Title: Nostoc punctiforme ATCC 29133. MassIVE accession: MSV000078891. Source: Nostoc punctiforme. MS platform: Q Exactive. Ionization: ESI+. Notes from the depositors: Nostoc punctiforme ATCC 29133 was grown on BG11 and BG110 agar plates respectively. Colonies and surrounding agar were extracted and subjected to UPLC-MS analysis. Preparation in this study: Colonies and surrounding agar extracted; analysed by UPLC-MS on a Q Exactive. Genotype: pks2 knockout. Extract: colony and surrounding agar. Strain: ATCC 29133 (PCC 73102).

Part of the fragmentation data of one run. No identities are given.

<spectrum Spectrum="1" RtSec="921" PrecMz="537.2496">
<mz>91.0578 92.0470 107.9668 114.0734 114.0870 149.0445 167.0546 195.0030 223.0624 239.2371 274.3043 285.0085 285.2410 286.0103 299.0602 300.0620 301.0588 302.8810 348.9886 350.9873 355.0685 356.0687 364.8546 373.0796 415.0351 447.2614 453.1846 537.2495</mz>
<rel>8 1 14 1 1 1 6 2 7 1 1 6 1 1 18 5 2 1 1 1 16 7 1 2 1 1 4 100</rel>
</spectrum>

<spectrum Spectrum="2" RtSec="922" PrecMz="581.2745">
<mz>92.0389 107.9670 109.1010 214.8470 230.9931 249.0013 341.0453 353.2647 354.2690 355.2709 475.2126 576.3448 581.2750</mz>
<rel>3 13 2 2 3 4 2 50 21 2 2 2 100</rel>
</spectrum>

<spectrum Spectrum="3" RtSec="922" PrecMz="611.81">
<mz>107.9668 192.9434 288.9210 355.0688 355.1463 356.0677 356.8825 595.4136</mz>
<rel>100 6 5 14 10 5 6 6</rel>
</spectrum>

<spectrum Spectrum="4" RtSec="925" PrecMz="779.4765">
<mz>81.0702 95.0857 97.1015 107.9668 109.1011 198.9737 206.0178 216.9838 312.3497 321.0480 440.1214 523.2413 589.5192 590.5176 591.5317 605.5355 779.4764</mz>
<rel>4 4 5 11 4 100 5 3 3 13 3 4 22 13 49 5 62</rel>
</spectrum>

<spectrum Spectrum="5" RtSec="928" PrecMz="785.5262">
<mz>195.0022 591.5310 592.5347 701.3687 702.3705</mz>
<rel>100 7 3 43 12</rel>
</spectrum>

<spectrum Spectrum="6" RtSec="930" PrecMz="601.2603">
<mz>78.0738 107.9668 133.0869 175.9538 192.9443 226.9510 243.9397 260.9302 277.9208 305.9105 353.2640 407.8430 410.4886 554.8366 569.3384 569.6765 578.3635 601.2604</mz>
<rel>1 33 1 1 5 2 2 2 2 1 2 6 2 1 2 4 1 100</rel>
</spectrum>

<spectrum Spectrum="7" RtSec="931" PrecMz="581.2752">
<mz>94.0873 104.1068 107.9666 119.0855 132.1537 147.1155 149.0207 165.1121 166.0966 178.0077 230.9927 249.0023 271.8002 341.0467 353.2648 354.2669 355.2709 581.2756</mz>
<rel>1 2 13 1 1 1 1 1 2 1 2 2 1 2 39 13 2 100</rel>
</spectrum>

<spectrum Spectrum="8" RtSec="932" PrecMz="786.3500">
<mz>107.9667 184.0727 192.9443 195.0021 196.0065 277.9205 362.8978 591.5344 592.5340 701.3710 702.3733</mz>
<rel>13 3 4 100 5 11 7 7 5 11 6</rel>
</spectrum>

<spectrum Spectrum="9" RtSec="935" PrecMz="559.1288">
<mz>95.0857 107.9670 239.2359 313.2722 314.2760 358.0650 557.4073 559.1287</mz>
<rel>1 3 1 4 2 1 1 100</rel>
</spectrum>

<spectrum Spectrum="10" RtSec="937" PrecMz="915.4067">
<mz>69.0013 77.0720 107.9668 167.9573 198.9737 243.0151 262.8444 335.0639 339.2923 345.7808 437.0952 613.1592 614.1611 631.1727 632.1736 869.3971 870.4005</mz>
<rel>5 8 12 7 10 7 7 23 8 7 31 15 9 100 14 32 15</rel>
</spectrum>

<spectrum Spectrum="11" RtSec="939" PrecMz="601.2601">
<mz>89.0597 92.0464 107.9669 147.8207 175.9534 192.9444 216.8581 226.9518 243.9403 260.9315 277.9202 285.1047 353.2645 407.8470 432.0551 435.2044 569.6733 599.4466 601.2604</mz>
<rel>1 3 37 1 1 3 1 2 2 2 3 3 6 2 2 5 2 3 100</rel>
</spectrum>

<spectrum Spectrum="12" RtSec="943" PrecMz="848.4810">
<mz>91.0006 91.0151 97.0285 107.9667 127.0387 159.0646 163.0592 165.0761 177.0755 198.9727 239.2350 264.8566 313.2720 314.2754 324.2685 331.2827 339.8866 378.1876 424.8709 548.0566 779.4740</mz>
<rel>4 4 6 21 5 4 7 4 9 15 25 4 100 22 4 19 7 5 7 4 21</rel>
</spectrum>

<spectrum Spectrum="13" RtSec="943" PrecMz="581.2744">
<mz>57.0704 69.0701 71.0862 81.0699 83.0861 85.1011 95.0862 104.1068 107.9668 109.1014 113.9037 119.0856 121.1008 145.1004 149.0196 169.1033 245.2248 336.0544 341.0539 353.2645 354.2678 411.1685 428.0043 435.1853 492.8138 496.2392 581.2748</mz>
<rel>2 1 1 1 2 1 1 1 12 1 1 2 1 1 1 1 1 1 2 32 12 1 1 2 2 6 100</rel>
</spectrum>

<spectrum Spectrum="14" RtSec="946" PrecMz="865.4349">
<mz>80.0610 80.0830 92.0398 107.9670 198.9742 235.8396 262.2667 321.0481 441.8587 455.1076 477.0870 524.2941 563.2449 717.3325 739.3132 779.4788 780.4791 781.4828 802.3181 865.4377</mz>
<rel>4 4 17 43 35 5 5 34 34 6 28 5 7 21 20 47 28 6 6 100</rel>
</spectrum>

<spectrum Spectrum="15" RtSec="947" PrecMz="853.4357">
<mz>599.4482 701.3680 702.3701 853.4339</mz>
<rel>6 100 14 39</rel>
</spectrum>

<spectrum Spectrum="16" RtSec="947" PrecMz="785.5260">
<mz>195.0021 477.0885 701.3681 702.3716</mz>
<rel>36 3 100 27</rel>
</spectrum>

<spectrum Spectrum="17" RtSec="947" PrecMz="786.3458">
<mz>195.0021 277.9209 701.3682 702.3719</mz>
<rel>32 3 100 41</rel>
</spectrum>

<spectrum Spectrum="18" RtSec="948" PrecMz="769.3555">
<mz>195.0021 421.1300 461.1203 578.5196 599.4427 701.3682 702.3713</mz>
<rel>14 7 5 4 3 100 41</rel>
</spectrum>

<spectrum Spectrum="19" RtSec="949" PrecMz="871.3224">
<mz>107.9668 192.9439 277.9201 362.8975 701.3681 702.3713 703.3699</mz>
<rel>10 4 10 9 100 42 4</rel>
</spectrum>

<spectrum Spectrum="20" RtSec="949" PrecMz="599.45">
<mz>107.9667 260.9305 277.9205 512.2899 599.4465</mz>
<rel>3 1 1 1 100</rel>
</spectrum>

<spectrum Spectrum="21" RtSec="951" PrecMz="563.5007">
<mz>57.0705 67.0548 69.0704 71.0861 81.0701 83.0858 85.1016 89.0599 92.0463 95.0856 97.1013 107.9668 109.1011 111.1167 121.1008 123.1167 135.1167 137.1319 149.1317 151.1474 233.2252 239.2357 251.2357 311.2556 312.2592 313.2712 561.1270 563.5005</mz>
<rel>40 21 34 40 43 50 34 14 9 70 39 36 45 8 29 28 22 13 8 6 8 17 19 42 17 14 20 100</rel>
</spectrum>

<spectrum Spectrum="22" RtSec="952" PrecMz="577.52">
<mz>55.0548 57.0705 67.0547 69.0703 71.0496 71.0860 81.0702 83.0858 85.0651 85.1014 95.0857 97.1013 98.1046 109.1011 111.1167 112.1200 123.1166 125.1322 137.1320 139.1476 151.1475 165.1631 353.2645 361.3810 362.3840 379.3917 380.3951 511.2854</mz>
<rel>6 24 11 26 16 22 40 57 8 18 50 100 8 38 66 6 33 35 22 12 12 6 9 16 5 41 15 50</rel>
</spectrum>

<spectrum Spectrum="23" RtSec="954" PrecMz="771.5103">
<mz>195.0022 577.5157 578.5187 599.4391 600.4449</mz>
<rel>100 10 4 10 11</rel>
</spectrum>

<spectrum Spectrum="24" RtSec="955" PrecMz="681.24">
<mz>91.0393 107.9669 245.2256 246.2294 263.2350 337.2718 511.2852 512.2891 679.4525</mz>
<rel>5 18 13 3 16 8 100 33 8</rel>
</spectrum>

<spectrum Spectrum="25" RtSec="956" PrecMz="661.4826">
<mz>107.9667 337.2708 349.0024 407.3209 425.3264 439.3429 451.3433 452.3494 453.3596 454.3613 469.3532 471.3700 472.3749 494.3885 499.3676 513.3817 525.3801 555.3918 556.3943 563.5024 597.4041 598.4031 600.4498 615.4111 615.5034 616.4136 628.0387 661.4837</mz>
<rel>7 2 2 3 3 1 8 3 28 7 4 12 4 4 1 1 1 7 3 3 6 3 3 23 1 10 1 100</rel>
</spectrum>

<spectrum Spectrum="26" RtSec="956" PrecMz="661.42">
<mz>95.0855 107.9667 288.9204 313.2728 349.0056 407.3186 423.3123 425.3295 439.3465 451.3450 452.3487 453.3587 454.3640 469.3526 471.3697 472.3741 494.3846 513.3801 525.3789 555.3911 556.3973 563.4994 597.4017 598.4022 599.4479 615.4107 616.4130 633.4218</mz>
<rel>4 19 5 5 10 15 5 13 9 44 11 99 35 14 58 18 19 10 5 30 15 13 25 5 5 100 38 6</rel>
</spectrum>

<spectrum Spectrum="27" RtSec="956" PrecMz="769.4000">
<mz>195.0022 578.5217 599.4463 600.4498 601.4541 701.3671</mz>
<rel>18 4 100 43 3 3</rel>
</spectrum>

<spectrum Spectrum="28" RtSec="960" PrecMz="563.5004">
<mz>57.0705 67.0546 69.0704 71.0861 81.0703 83.0859 85.1015 89.0601 95.0857 97.1014 107.0854 107.9669 109.1012 111.1168 121.1011 123.1166 133.0853 135.1164 137.1320 149.1319 151.1475 239.2367 251.2353 282.3139 311.2572 312.2609 561.1262 563.5013</mz>
<rel>30 19 30 39 41 49 25 11 66 37 5 25 38 12 18 28 6 16 12 16 12 24 12 7 32 5 6 100</rel>
</spectrum>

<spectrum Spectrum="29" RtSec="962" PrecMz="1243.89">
<mz>599.4467 600.4499 621.4282 622.4312</mz>
<rel>100 29 22 6</rel>
</spectrum>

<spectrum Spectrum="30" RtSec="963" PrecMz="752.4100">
<mz>563.5016 564.5046 578.5208 599.4467 600.4503 601.4548</mz>
<rel>18 6 4 100 40 3</rel>
</spectrum>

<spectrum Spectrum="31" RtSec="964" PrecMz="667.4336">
<mz>599.4466 600.4501 621.4283 622.4329</mz>
<rel>100 39 11 4</rel>
</spectrum>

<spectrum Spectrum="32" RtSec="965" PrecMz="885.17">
<mz>308.2093 308.7109 328.7227 434.3864 515.4128 515.9142 516.4156 578.4283 578.9301 579.4311 596.4389 596.9402 597.4415 597.9424 598.4391</mz>
<rel>13 5 8 3 32 22 9 16 13 6 100 84 33 11 4</rel>
</spectrum>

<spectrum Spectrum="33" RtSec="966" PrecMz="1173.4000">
<mz>308.2093 379.3917 380.3954 515.4125 515.9141 516.4156 578.4284 578.9294 596.4388 596.9401 597.4399 597.9423 598.4370 599.4465</mz>
<rel>5 9 5 15 10 4 8 6 100 77 37 8 5 11</rel>
</spectrum>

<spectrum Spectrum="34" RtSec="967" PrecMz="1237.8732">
<mz>451.3435 453.3592 454.3635 471.3699 494.3852 513.3805 555.3911 597.4024 599.4467 600.4506 601.4521 615.4119 616.4153 633.4222 656.4357 661.4176 662.4216</mz>
<rel>5 17 4 9 3 3 9 9 13 9 4 100 27 8 5 21 5</rel>
</spectrum>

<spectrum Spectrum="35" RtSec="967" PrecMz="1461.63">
<mz>308.2090 328.7224 515.4124 515.9139 516.4161 578.4280 578.9297 579.4306 596.4385 596.9399 597.4412 597.9418</mz>
<rel>8 4 21 14 4 11 9 3 100 74 29 6</rel>
</spectrum>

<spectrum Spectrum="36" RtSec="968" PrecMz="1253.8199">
<mz>379.3929 453.3613 471.3708 555.3912 597.4045 599.4487 615.4122 616.4144 633.4224 677.3666 678.4055 679.4103</mz>
<rel>3 7 4 4 3 3 39 3 3 91 100 7</rel>
</spectrum>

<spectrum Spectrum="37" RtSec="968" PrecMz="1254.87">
<mz>453.3667 471.3696 555.3896 597.4016 615.4121 616.4155 631.3687 633.4216 677.3663 678.4060 679.4108</mz>
<rel>8 5 4 5 41 12 4 4 59 100 29</rel>
</spectrum>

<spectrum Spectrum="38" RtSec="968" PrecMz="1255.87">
<mz>453.3705 454.3698 467.3001 469.3089 471.3703 511.3279 555.3915 597.4026 599.4498 613.3604 615.4120 616.4145 631.3674 633.4221 677.3646 678.4067 679.4108 680.4116</mz>
<rel>9 4 4 3 6 4 5 5 3 3 41 18 6 3 34 100 44 9</rel>
</spectrum>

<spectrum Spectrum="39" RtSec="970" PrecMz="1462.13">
<mz>308.2097 515.4126 515.9139 578.4283 578.9302 596.4393 596.9400 597.4408 597.9418 598.4390</mz>
<rel>3 10 6 6 4 100 79 33 9 3</rel>
</spectrum>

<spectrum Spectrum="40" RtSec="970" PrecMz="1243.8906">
<mz>599.4467 600.4500 601.4528 621.4283 622.4319</mz>
<rel>100 39 7 20 8</rel>
</spectrum>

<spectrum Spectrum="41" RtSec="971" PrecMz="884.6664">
<mz>308.2090 308.7108 328.7225 434.3861 515.4125 515.9139 516.4156 578.4282 578.9297 579.4315 596.4387 596.9398 597.4410 597.9410</mz>
<rel>13 4 7 3 31 20 7 16 12 4 100 75 31 7</rel>
</spectrum>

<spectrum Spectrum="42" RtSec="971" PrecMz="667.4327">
<mz>599.4464 600.4497 621.4280 622.4318</mz>
<rel>100 38 10 4</rel>
</spectrum>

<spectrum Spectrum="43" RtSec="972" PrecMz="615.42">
<mz>59.0611 89.0597 92.0385 437.3924 438.3976 460.4080 584.0192 584.3611 601.7081 613.3350 613.4255</mz>
<rel>4 5 14 8 4 3 10 4 3 6 100</rel>
</spectrum>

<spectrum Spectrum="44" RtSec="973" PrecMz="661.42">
<mz>85.0763 407.3159 423.3097 425.3294 439.3426 448.3438 451.3445 452.3466 453.3591 454.3628 469.3545 471.3701 472.3736 492.3678 494.3868 495.3854 499.3637 513.3793 525.3813 555.3906 556.3937 597.4017 598.4065 599.4423 600.4506 615.4116 616.4144 633.4170</mz>
<rel>6 14 9 11 5 4 36 10 100 30 16 51 17 4 18 5 5 10 11 28 9 23 10 5 5 86 34 8</rel>
</spectrum>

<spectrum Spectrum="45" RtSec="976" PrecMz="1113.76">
<mz>537.3010 538.3041 599.4465 600.4498</mz>
<rel>100 26 81 25</rel>
</spectrum>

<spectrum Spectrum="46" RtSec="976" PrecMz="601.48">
<mz>599.4464</mz>
<rel>100</rel>
</spectrum>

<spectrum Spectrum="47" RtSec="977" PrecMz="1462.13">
<mz>515.4123 515.9138 578.4278 578.9299 596.4387 596.9395 597.4402 597.9411 598.4384</mz>
<rel>9 6 6 5 100 77 32 9 3</rel>
</spectrum>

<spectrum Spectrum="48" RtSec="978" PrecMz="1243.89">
<mz>599.4465 600.4498 621.4281 622.4317</mz>
<rel>100 28 20 7</rel>
</spectrum>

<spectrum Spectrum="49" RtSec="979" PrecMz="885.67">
<mz>308.2091 308.7108 328.7225 329.2241 434.3853 515.4125 515.9141 516.4155 516.9171 578.4282 578.9297 579.4312 596.4386 596.9399 597.4411 597.9420 598.4385</mz>
<rel>15 6 9 3 4 34 23 9 3 17 12 6 100 85 38 12 5</rel>
</spectrum>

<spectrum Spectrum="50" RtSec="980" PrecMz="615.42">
<mz>89.0601 133.0854 437.3958 613.3357 613.4244</mz>
<rel>5 3 4 8 100</rel>
</spectrum>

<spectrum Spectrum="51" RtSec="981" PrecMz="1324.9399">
<mz>95.0859 97.1014 109.1014 265.2519 339.2897 379.3929 575.5007 576.5040 577.5165 578.5176 599.4446 700.3887 701.3925 702.3928</mz>
<rel>3 3 3 4 4 4 8 4 100 7 6 29 16 6</rel>
</spectrum>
